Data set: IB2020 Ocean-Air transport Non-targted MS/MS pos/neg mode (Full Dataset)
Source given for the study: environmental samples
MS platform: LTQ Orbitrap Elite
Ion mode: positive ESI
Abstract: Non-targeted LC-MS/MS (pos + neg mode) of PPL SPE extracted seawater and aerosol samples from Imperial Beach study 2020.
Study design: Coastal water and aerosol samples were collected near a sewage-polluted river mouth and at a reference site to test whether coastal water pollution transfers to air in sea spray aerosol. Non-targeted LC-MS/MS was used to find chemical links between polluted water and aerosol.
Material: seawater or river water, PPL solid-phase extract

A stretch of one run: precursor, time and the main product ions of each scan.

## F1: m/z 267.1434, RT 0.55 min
105.0031 <5>
128.0183 <8>
202.9685 <9>
218.9830 <16>
219.9836 <12>
220.9799 <100>
242.9498 <14>
243.9512 <6>
243.9956 <7>
260.9603 <7>

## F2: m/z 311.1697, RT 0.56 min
76.0031 <13>
128.0179 <51>
146.0292 <22>
208.9536 <31>
209.9550 <28>
210.9516 <16>
211.9542 <22>
242.9487 <15>
258.9268 <21>
266.9438 <24>
268.9407 <63>
276.9378 <30>
302.9400 <86>
305.9202 <100>

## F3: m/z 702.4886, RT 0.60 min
80.9472 <51>
82.9443 <15>
196.8643 <18>
198.8613 <22>
234.8250 <17>
254.8210 <18>
256.8194 <32>
258.8160 <13>
290.7865 <31>
292.7835 <100>
294.7805 <80>
296.7776 <12>
350.7415 <33>
352.7390 <38>

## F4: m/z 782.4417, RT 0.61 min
80.9472 <25>
82.9442 <8>
196.8641 <22>
198.8611 <26>
254.8224 <60>
256.8195 <100>
258.8164 <36>
312.7809 <12>
314.7779 <33>
316.7749 <19>
372.7361 <32>
374.7324 <23>
430.6941 <12>
432.6910 <13>

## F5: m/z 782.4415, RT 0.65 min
80.9472 <28>
82.9442 <10>
196.8640 <24>
198.8610 <28>
254.8224 <60>
256.8194 <100>
258.8164 <38>
312.7805 <13>
314.7776 <34>
316.7745 <20>
372.7358 <33>
374.7321 <25>
430.6937 <13>
432.6909 <15>

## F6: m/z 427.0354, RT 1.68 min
241.1163 <3>
244.0795 <3>
269.1118 <67>
271.1274 <28>
283.1268 <3>
285.1067 <5>
299.1222 <11>
300.1294 <6>
427.0336 <100>

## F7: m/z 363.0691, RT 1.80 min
142.9375 <1>
243.1191 <5>
278.1484 <1>
283.1129 <2>
301.1176 <1>
317.1095 <2>
319.1264 <1>
335.1222 <1>
345.1044 <4>
345.1426 <1>
363.0681 <100>

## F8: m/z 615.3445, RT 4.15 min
614.3406 <33>
615.3430 <100>

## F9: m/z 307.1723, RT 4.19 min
185.1357 <100>
186.1390 <8>
307.1720 <77>

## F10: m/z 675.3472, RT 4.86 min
176.1060 <24>
177.1101 <2>
206.1163 <3>
234.1109 <2>
601.3447 <23>
602.3481 <8>
675.3447 <100>

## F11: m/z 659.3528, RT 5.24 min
176.1061 <20>
206.1167 <3>
234.1115 <4>
585.3504 <22>
586.3456 <1>
659.3507 <100>

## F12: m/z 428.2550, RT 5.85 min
252.1584 <1>
288.1349 <1>
392.2778 <6>
393.2810 <2>
428.2541 <100>

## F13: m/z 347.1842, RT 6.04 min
187.1112 <4>
255.1357 <5>
269.1520 <6>
283.1356 <5>
283.1673 <9>
287.1247 <4>
287.1622 <7>
301.1419 <7>
301.1774 <13>
303.1543 <4>
311.1620 <8>
329.1363 <8>
329.1725 <20>
347.1808 <100>

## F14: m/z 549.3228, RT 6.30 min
91.9676 <3>
134.1459 <3>
135.0797 <3>
162.2067 <3>
173.1335 <3>
182.8373 <3>
277.0067 <3>
307.1291 <3>
403.1567 <3>
421.2169 <5>
448.6546 <3>
468.9706 <7>
477.2602 <6>
549.3150 <100>

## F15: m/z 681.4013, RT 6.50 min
61.0547 <5>
110.1033 <4>
156.1009 <100>
157.1048 <26>
184.0725 <6>
185.0217 <5>
355.1857 <4>
430.2046 <5>
487.8137 <4>
529.3261 <6>
547.3450 <16>
565.3546 <19>

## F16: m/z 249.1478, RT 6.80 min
107.0846 <5>
121.1004 <4>
125.0952 <4>
137.0590 <12>
151.0744 <10>
185.1323 <3>
189.0896 <6>
189.1259 <5>
203.1059 <4>
203.1415 <4>
207.1365 <6>
213.1266 <2>
231.1366 <29>
249.1446 <100>

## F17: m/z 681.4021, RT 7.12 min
52.9725 <4>
63.0117 <4>
69.8917 <4>
83.9854 <4>
85.9017 <4>
184.0730 <11>
238.0887 <4>
248.7550 <4>
410.2253 <4>
419.3844 <4>
470.4814 <5>
608.2145 <4>
655.4364 <4>
681.4046 <100>

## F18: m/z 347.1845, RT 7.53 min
159.1161 <12>
197.1520 <6>
201.1266 <6>
205.1210 <7>
229.1215 <9>
247.1316 <17>
255.1727 <6>
269.1528 <4>
283.1689 <5>
287.1620 <7>
301.1775 <7>
329.1725 <14>
329.2096 <5>
347.1808 <100>

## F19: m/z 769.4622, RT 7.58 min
200.2351 <2>
673.4077 <2>
691.4271 <10>
709.4374 <43>
710.4417 <7>
751.4336 <4>
769.4594 <100>

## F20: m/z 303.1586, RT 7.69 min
151.0747 <3>
201.0901 <8>
202.0978 <4>
203.1058 <11>
219.1371 <3>
225.1257 <3>
227.1058 <10>
243.1369 <13>
245.1161 <44>
257.1524 <3>
261.1472 <15>
285.1475 <11>
285.1832 <7>
303.1595 <100>

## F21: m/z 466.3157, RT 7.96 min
66.9186 <2>
99.0335 <3>
111.9684 <2>
123.1178 <2>
167.1403 <2>
184.0724 <54>
236.1476 <5>
253.9903 <2>
327.2561 <2>
345.0820 <3>
356.2073 <2>
404.1883 <2>
466.3160 <100>

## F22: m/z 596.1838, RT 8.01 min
62.0596 <7>
95.0850 <4>
155.0097 <10>
173.0200 <5>
216.0620 <6>
217.1944 <11>
235.2044 <23>
271.2256 <10>
278.2465 <10>
309.2410 <100>
327.2512 <28>
455.1640 <6>

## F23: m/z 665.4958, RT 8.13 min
74.9274 <2>
156.1019 <4>
161.0954 <2>
168.9909 <2>
184.0723 <11>
291.0715 <2>
335.0963 <2>
339.2379 <3>
475.9945 <3>
476.7641 <2>
519.3480 <4>
520.1492 <2>
537.3594 <10>
665.4916 <100>

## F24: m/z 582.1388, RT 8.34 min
184.0726 <7>
456.1694 <4>
474.2086 <9>
510.1835 <44>
546.1600 <100>
582.1356 <17>

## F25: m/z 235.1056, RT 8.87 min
111.0530 <22>
151.0383 <55>
152.0416 <2>
235.1051 <100>

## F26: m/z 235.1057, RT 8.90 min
111.0530 <17>
151.0383 <45>
235.1050 <100>

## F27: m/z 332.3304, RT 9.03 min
119.0848 <90>
212.2363 <38>
332.3311 <100>

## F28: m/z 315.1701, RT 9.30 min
154.1077 <38>
170.0848 <69>
171.0883 <3>
186.1639 <3>
315.1694 <100>

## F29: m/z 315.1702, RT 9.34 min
114.9612 <3>
154.1077 <32>
170.0848 <59>
186.1646 <3>
251.0558 <2>
283.1137 <3>
297.1823 <5>
315.1679 <100>

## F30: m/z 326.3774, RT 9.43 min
104.0698 <1>
326.3765 <100>

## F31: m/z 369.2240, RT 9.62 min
187.0356 <3>
324.3245 <45>
369.2234 <100>

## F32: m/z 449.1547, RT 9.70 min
136.9990 <4>
155.0096 <8>
313.2722 <5>
383.0954 <6>
403.1214 <26>
408.1257 <12>
421.1318 <57>
426.1371 <100>
444.1479 <53>
449.1532 <13>

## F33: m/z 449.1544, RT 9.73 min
126.0515 <5>
346.3065 <10>
383.0953 <4>
391.3641 <9>
403.1218 <22>
408.1263 <12>
421.1319 <53>
426.1373 <100>
444.1479 <50>
449.1542 <13>

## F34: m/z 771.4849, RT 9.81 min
184.0724 <34>
771.4819 <100>

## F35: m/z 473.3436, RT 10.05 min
357.1447 <1>
473.3411 <100>

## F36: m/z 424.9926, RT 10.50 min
69.0697 <1>
87.0977 <1>
95.0849 <2>
97.1009 <1>
109.1014 <2>
247.1486 <3>
250.1336 <1>
344.1204 <1>
382.9464 <2>
393.2807 <2>
407.2922 <3>
407.3299 <2>
409.9694 <2>
424.9911 <100>

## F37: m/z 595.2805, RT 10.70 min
66.0460 <1>
98.9835 <1>
101.9436 <1>
106.9329 <1>
210.0296 <1>
218.2762 <1>
231.0625 <2>
260.7823 <1>
364.2354 <1>
431.7945 <1>
534.2518 <3>
535.2574 <15>
595.2797 <100>

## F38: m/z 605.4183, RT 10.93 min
215.1785 <4>
257.1883 <5>
459.2160 <4>
545.2512 <100>
573.2458 <23>
605.4169 <14>

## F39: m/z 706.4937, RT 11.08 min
327.0768 <6>
439.1993 <11>
453.2138 <8>
454.2204 <6>
495.2624 <100>
551.3243 <87>
579.3574 <5>
580.3589 <5>
607.3873 <31>

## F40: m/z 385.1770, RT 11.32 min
384.1326 <1>
385.1399 <24>
385.1750 <100>
385.2898 <39>

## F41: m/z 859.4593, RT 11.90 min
270.9846 <18>
288.9944 <5>
301.2075 <5>
321.1777 <11>
329.0260 <11>
441.2233 <9>
555.2198 <5>
583.2487 <100>
584.2474 <5>
603.2171 <39>
859.4532 <71>

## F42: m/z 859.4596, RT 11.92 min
270.9845 <18>
288.9955 <4>
301.2098 <7>
321.1778 <14>
329.0249 <10>
555.2128 <5>
583.2488 <100>
584.2519 <7>
603.2171 <42>
859.4532 <71>

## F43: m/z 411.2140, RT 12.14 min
92.0725 <1>
142.9375 <16>
171.8824 <1>
175.8375 <1>
237.2841 <2>
270.0828 <2>
305.0808 <1>
331.2133 <1>
400.1387 <1>
411.2133 <100>

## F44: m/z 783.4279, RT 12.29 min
270.9844 <10>
273.1785 <10>
329.0255 <4>
555.2172 <100>
556.2203 <23>
783.4241 <47>

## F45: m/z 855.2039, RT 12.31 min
53.9695 <3>
60.0093 <3>
60.0320 <3>
62.0678 <3>
66.9132 <3>
295.2620 <3>
326.1633 <3>
399.2482 <7>
482.1121 <3>
490.2718 <3>
629.4149 <15>
674.7606 <3>
817.0776 <3>
855.2001 <100>

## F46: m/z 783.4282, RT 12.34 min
270.9845 <11>
273.1788 <9>
329.0260 <5>
555.2178 <100>
556.2211 <24>
557.2189 <6>
783.4252 <47>

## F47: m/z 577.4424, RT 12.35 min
75.0406 <3>
195.0984 <5>
224.8911 <3>
325.1593 <12>
376.4095 <3>
383.2394 <6>
397.3274 <3>
405.2221 <34>
419.2170 <8>
425.3236 <4>
437.2260 <6>
447.3072 <13>
509.7181 <4>
577.4365 <100>

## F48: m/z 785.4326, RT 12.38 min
270.9828 <6>
272.9819 <4>
273.1787 <9>
555.2165 <15>
556.2208 <44>
557.2187 <100>
785.4279 <75>

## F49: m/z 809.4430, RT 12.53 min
270.9841 <17>
273.1783 <6>
299.1933 <11>
329.0252 <11>
555.2167 <100>
556.2199 <22>
581.2324 <61>
582.2352 <11>
809.4395 <68>

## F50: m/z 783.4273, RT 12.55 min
270.9846 <11>
273.1788 <10>
329.0260 <5>
555.2180 <100>
556.2213 <27>
557.2188 <8>
783.4255 <47>

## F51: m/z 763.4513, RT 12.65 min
149.0192 <4>
195.0020 <10>
230.9926 <4>
249.0024 <6>
285.2411 <9>
286.2439 <5>
307.2231 <7>
325.2333 <56>
326.2359 <28>
327.2390 <13>
535.4305 <86>
536.4337 <41>
537.4370 <100>
553.2459 <5>

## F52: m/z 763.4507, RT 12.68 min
195.0014 <17>
230.9916 <7>
249.0031 <5>
285.2412 <9>
286.2444 <6>
307.2234 <6>
325.2327 <53>
326.2359 <26>
327.2383 <15>
535.4296 <100>
536.4333 <44>
537.4362 <99>

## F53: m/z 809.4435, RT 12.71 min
270.9844 <18>
273.1778 <6>
299.1936 <9>
329.0267 <10>
555.2173 <100>
556.2208 <21>
581.2332 <59>
582.2365 <12>
809.4403 <73>

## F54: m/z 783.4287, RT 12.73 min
270.9843 <11>
273.1787 <9>
329.0259 <5>
555.2177 <100>
556.2209 <27>
557.2186 <6>
783.4249 <48>

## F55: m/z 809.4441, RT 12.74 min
270.9841 <19>
273.1787 <8>
299.1940 <8>
329.0261 <10>
555.2172 <100>
556.2206 <17>
581.2328 <60>
582.2355 <11>
809.4395 <68>

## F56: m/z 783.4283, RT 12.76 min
270.9845 <11>
273.1786 <10>
329.0255 <5>
555.2177 <100>
556.2209 <26>
557.2197 <5>
783.4250 <48>

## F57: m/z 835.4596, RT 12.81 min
149.9923 <4>
270.9857 <13>
297.1761 <6>
301.2091 <5>
325.2095 <4>
329.0250 <10>
555.2181 <52>
579.2172 <25>
581.2341 <20>
583.2485 <51>
607.2454 <24>
715.9713 <4>
728.9922 <3>
835.4542 <100>

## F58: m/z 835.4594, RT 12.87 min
270.9844 <17>
297.1800 <9>
301.2105 <6>
308.1988 <4>
329.0270 <10>
555.2175 <40>
579.2176 <47>
581.2311 <16>
583.2481 <82>
607.2470 <15>
835.4537 <100>

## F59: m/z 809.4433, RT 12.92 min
270.9838 <16>
273.1777 <5>
299.1928 <9>
329.0257 <9>
555.2171 <100>
581.2329 <58>
809.4386 <79>

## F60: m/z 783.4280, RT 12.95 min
270.9843 <11>
273.1786 <9>
329.0260 <5>
555.2176 <100>
556.2209 <23>
783.4250 <48>
